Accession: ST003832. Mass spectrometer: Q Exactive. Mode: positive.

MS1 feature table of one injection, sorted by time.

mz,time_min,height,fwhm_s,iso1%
240.142,6.29,4.2e4,40,-
159.077,6.32,3.7e5,22,-
141.066,6.32,2.7e5,24,-
618.059,6.32,1.9e5,6,-
244.092,6.32,7.2e4,24,-
128.071,6.32,6.4e4,38,-
587.221,6.32,5.5e4,36,-
383.118,6.32,4.6e4,18,-
228.232,6.32,4.6e4,54,-
197.092,6.32,4.5e4,47,-
133.080,6.32,4.3e4,10,-
144.029,6.32,4.2e4,42,-
147.077,6.32,4.0e4,26,-
437.108,6.32,4.0e4,12,-
497.128,6.34,7.9e4,48,-
115.123,6.34,6.9e4,66,-
498.126,6.37,3.2e5,61,-
174.076,6.37,1.3e5,24,-
194.067,6.37,6.0e4,62,-
497.143,6.37,4.3e4,42,-
229.043,6.37,4.2e4,36,-
412.108,6.39,2.4e5,57,-
232.081,6.39,2.3e5,48,-
319.065,6.39,1.3e5,49,-
208.045,6.39,6.8e4,56,-
329.118,6.39,4.1e4,11,-
118.123,6.44,4.9e4,18,-
187.108,6.47,4.3e4,41,-
90.091,6.49,1.3e5,27,-
113.107,6.52,1.0e5,24,-
466.119,6.52,9.7e4,66,-
274.067,6.52,9.7e4,24,-
434.091,6.52,9.6e4,38,-
128.034,6.52,8.0e4,27,-
233.046,6.52,6.5e4,54,-
215.139,6.52,5.8e4,45,-
230.006,6.52,5.4e4,41,-
129.077,6.52,5.3e4,47,-
83.085,6.52,4.4e4,30,-
774.635,6.52,4.0e4,15,-
229.199,6.52,3.9e4,20,-
146.045,6.54,4.0e5,21,-
209.077,6.54,3.5e5,70,-
347.108,6.54,8.3e4,39,-
189.051,6.54,5.1e4,33,-
163.133,6.57,4.7e4,54,-
191.066,6.59,4.7e5,60,-
236.076,6.59,1.3e5,81,-
134.081,6.59,5.7e4,27,-
170.056,6.59,5.3e4,56,-
145.061,6.59,4.1e4,44,-
180.050,6.62,8.5e4,17,-
179.126,6.62,7.6e4,32,-
311.037,6.62,5.9e4,44,-
478.155,6.62,5.0e4,47,-
225.072,6.64,1.8e5,63,-
190.035,6.64,1.3e5,60,-
261.000,6.64,5.5e4,33,-
543.192,6.64,4.7e4,27,-
255.058,6.64,4.0e4,35,-
400.053,6.67,2.2e5,62,-
148.097,6.67,5.0e4,53,-
214.032,6.69,4.0e5,42,-
417.023,6.69,1.4e5,59,-
304.150,6.69,9.5e4,18,-
247.042,6.69,9.0e4,70,-
202.119,6.69,7.1e4,36,-
173.165,6.69,5.5e4,18,-
160.097,6.69,4.2e4,50,-
431.039,6.69,4.0e4,23,-
203.139,6.72,4.2e5,21,11
397.097,6.72,3.5e5,85,-
195.038,6.72,1.6e5,20,-
190.082,6.72,6.3e4,17,-
125.035,6.72,4.7e4,18,-
448.053,6.72,4.7e4,33,-
435.080,6.72,4.7e4,35,-
130.086,6.72,4.3e4,33,-
155.045,6.72,4.0e4,21,-
230.027,6.74,2.3e5,48,-
129.102,6.74,1.8e5,35,-
292.114,6.74,1.6e5,24,-
157.170,6.74,5.6e4,47,-
162.998,6.74,5.6e4,44,-
174.059,6.74,4.8e4,18,-
301.077,6.77,2.4e5,21,-
231.109,6.77,1.2e5,20,-
454.061,6.77,4.9e4,56,-
234.076,6.79,1.9e5,47,-
349.104,6.79,1.1e5,21,-
163.071,6.79,1.1e5,21,-
127.050,6.79,5.0e4,63,-
410.129,6.79,4.0e4,26,-
402.053,6.82,1.4e5,56,25
315.143,6.82,9.1e4,15,-
369.042,6.82,7.5e4,41,-
296.148,6.82,6.4e4,17,-
290.134,6.82,6.1e4,14,-
208.154,6.82,4.0e4,32,-
455.058,6.84,2.0e5,38,-
852.178,6.84,4.3e4,17,-
331.138,6.84,4.0e4,14,-
154.072,6.87,1.7e5,36,-
306.099,6.87,7.3e4,23,-
516.177,6.87,6.2e4,14,-
471.031,6.87,5.3e4,47,-
464.140,6.87,5.1e4,12,-
123.097,6.89,1.6e5,20,-
534.187,6.89,1.2e5,14,-
496.147,6.89,1.2e5,18,-
309.129,6.89,9.8e4,14,-
288.203,6.89,5.9e4,23,-
188.114,6.89,4.8e4,36,-
102.066,6.89,4.7e4,23,-
123.103,6.89,4.3e4,8,-
598.140,6.89,4.2e4,26,-
176.139,6.92,1.6e5,36,-
528.174,6.92,1.2e5,17,-
367.094,6.92,1.2e5,32,-
118.082,6.92,4.6e4,12,-
159.113,6.92,4.3e4,30,-
423.031,6.94,1.9e5,56,-
177.088,6.94,1.1e5,18,-
502.159,6.94,9.9e4,36,-
413.141,6.94,8.9e4,14,-
168.077,6.94,6.8e4,32,-
601.334,6.94,6.2e4,12,-
325.124,6.94,5.2e4,15,-
439.005,6.94,4.4e4,39,-
270.148,6.97,2.3e5,36,-
527.201,6.97,2.0e5,30,-
162.009,6.97,1.8e5,78,-
526.204,6.97,7.2e4,21,-
184.145,6.97,6.1e4,14,-
422.035,6.97,5.3e4,48,-
161.165,6.99,1.5e5,24,-
146.165,6.99,1.5e5,23,-
404.118,6.99,9.2e4,16,-
179.035,6.99,7.2e4,20,-
157.134,6.99,6.1e4,15,-
200.997,6.99,5.5e4,30,-
164.092,6.99,5.5e4,23,-
236.998,6.99,4.6e4,27,-
219.097,7.02,3.6e5,19,-
116.066,7.02,3.5e5,13,-
206.077,7.02,3.3e5,39,-
245.124,7.02,1.1e5,19,-
509.189,7.02,8.9e4,15,-
255.008,7.02,7.9e4,24,-
241.079,7.02,5.7e4,14,-
174.998,7.04,9.5e4,53,-
164.007,7.04,8.4e4,66,-
209.003,7.04,6.0e4,20,-
208.075,7.04,5.8e4,20,-
183.062,7.04,5.8e4,30,-
175.090,7.04,5.0e4,75,-
528.204,7.04,4.4e4,23,-
226.122,7.07,2.3e5,25,-
334.160,7.07,1.9e5,15,-
288.119,7.07,1.5e5,30,-
525.161,7.07,1.5e5,16,-
469.147,7.07,1.2e5,41,-
721.506,7.07,6.5e4,54,-
245.113,7.07,4.4e4,9,-
366.050,7.07,4.1e4,10,-
495.174,7.09,3.6e5,26,-
117.068,7.09,2.8e5,9,-
331.063,7.09,1.5e5,35,-
199.001,7.09,1.2e5,30,-
158.092,7.09,1.1e5,15,-
514.158,7.09,8.7e4,45,-
116.082,7.09,8.0e4,25,-
328.161,7.09,7.7e4,12,-
239.087,7.09,6.3e4,10,-
483.052,7.09,5.4e4,7,-
198.087,7.09,5.0e4,17,-
537.166,7.09,4.9e4,29,-
508.147,7.12,3.8e5,16,21
501.063,7.12,3.5e5,19,21
181.029,7.12,2.8e5,32,-
205.118,7.12,2.8e5,13,-
493.133,7.12,2.3e5,13,-
219.019,7.12,1.7e5,21,-
555.194,7.12,1.4e5,10,-
517.037,7.12,1.4e5,15,-
124.024,7.12,1.3e5,44,-
166.052,7.12,1.2e5,34,-
222.055,7.12,1.0e5,29,-
140.002,7.12,9.9e4,32,-
615.207,7.12,7.4e4,9,-
576.134,7.12,6.9e4,10,-
440.058,7.12,6.0e4,38,-
130.123,7.12,5.6e4,20,-
333.172,7.12,5.1e4,16,-
160.133,7.12,4.6e4,29,-
424.144,7.14,3.2e5,18,17
609.194,7.14,3.1e5,12,-
573.205,7.14,2.8e5,12,23
478.084,7.14,2.4e5,24,-
669.215,7.14,1.9e5,12,-
